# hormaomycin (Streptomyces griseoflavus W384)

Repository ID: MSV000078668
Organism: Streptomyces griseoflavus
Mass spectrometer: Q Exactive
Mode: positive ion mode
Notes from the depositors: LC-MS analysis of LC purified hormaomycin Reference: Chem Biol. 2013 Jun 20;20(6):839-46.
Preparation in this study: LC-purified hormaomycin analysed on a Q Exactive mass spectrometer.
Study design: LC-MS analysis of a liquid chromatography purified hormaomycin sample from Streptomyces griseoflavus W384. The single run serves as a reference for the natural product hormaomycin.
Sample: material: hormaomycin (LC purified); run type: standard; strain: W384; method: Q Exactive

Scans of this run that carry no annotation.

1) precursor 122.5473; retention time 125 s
56.9655 <312>; 70.0131 <123>; 79.0183 <1000>; 88.0235 <745>; 95.0494 <48>

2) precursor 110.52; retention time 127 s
56.9655 <71>; 77.9992 <65>; 79.0184 <97>; 86.0069 <54>; 87.0044 <1000>; 88.0045 <131>; 88.0235 <80>; 89.0024 <42>; 96.0096 <140>; 97.0098 <107>; 98.0075 <55>

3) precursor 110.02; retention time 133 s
56.9655 <71>; 77.9991 <65>; 79.0183 <105>; 86.0069 <44>; 87.0044 <1000>; 88.0045 <95>; 88.0234 <77>; 96.0096 <133>; 97.0098 <82>

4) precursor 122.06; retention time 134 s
56.9655 <266>; 70.0131 <104>; 79.0183 <1000>; 88.0235 <703>

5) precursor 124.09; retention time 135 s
56.9655 <375>; 70.0131 <116>; 79.0183 <1000>; 81.0147 <45>; 88.0235 <765>; 95.0495 <40>; 97.0285 <44>; 124.0869 <296>

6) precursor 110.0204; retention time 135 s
56.9655 <65>; 77.9991 <59>; 79.0183 <97>; 87.0044 <1000>; 88.0045 <69>; 88.0234 <75>; 96.0096 <117>; 97.0098 <68>

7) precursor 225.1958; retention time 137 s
84.9603 <62>; 101.9501 <635>; 113.9638 <209>; 117.9798 <98>; 119.9605 <480>; 131.9742 <222>; 137.9708 <1000>; 141.9584 <102>; 155.9821 <513>; 159.9688 <244>; 160.9866 <712>; 161.9693 <115>; 177.9560 <76>; 178.9973 <404>; 184.0025 <59>; 200.9721 <70>; 207.1852 <299>; 225.1957 <168>

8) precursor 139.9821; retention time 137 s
56.9655 <137>; 70.0131 <107>; 79.0183 <1000>; 88.0235 <688>; 98.9844 <81>; 116.9662 <63>

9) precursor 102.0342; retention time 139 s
56.9655 <1000>; 59.0610 <45>; 60.0450 <43>; 70.0132 <47>; 71.0297 <64>; 79.0183 <505>; 80.0348 <45>; 88.0236 <472>

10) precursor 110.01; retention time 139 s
56.9655 <489>; 70.0131 <107>; 77.9992 <76>; 79.0183 <780>; 87.0044 <1000>; 88.0046 <161>; 88.0235 <555>; 96.0096 <119>; 97.0098 <142>

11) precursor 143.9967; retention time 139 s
56.9655 <98>; 70.0131 <49>; 79.0183 <534>; 81.0148 <47>; 84.9601 <1000>; 88.0235 <464>; 90.0198 <51>; 100.0760 <50>; 102.9705 <177>; 120.9807 <79>; 121.9662 <157>; 122.0193 <175>

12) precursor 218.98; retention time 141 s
56.9654 <177>; 84.9602 <126>; 98.9843 <256>; 131.0014 <181>; 133.0171 <173>; 149.0119 <788>; 151.0276 <229>; 154.9410 <179>; 167.0224 <365>; 172.9520 <1000>; 177.0069 <398>; 178.0197 <194>; 178.9500 <389>; 190.9624 <627>; 191.0585 <296>; 195.0175 <196>; 209.0695 <157>; 217.1040 <836>
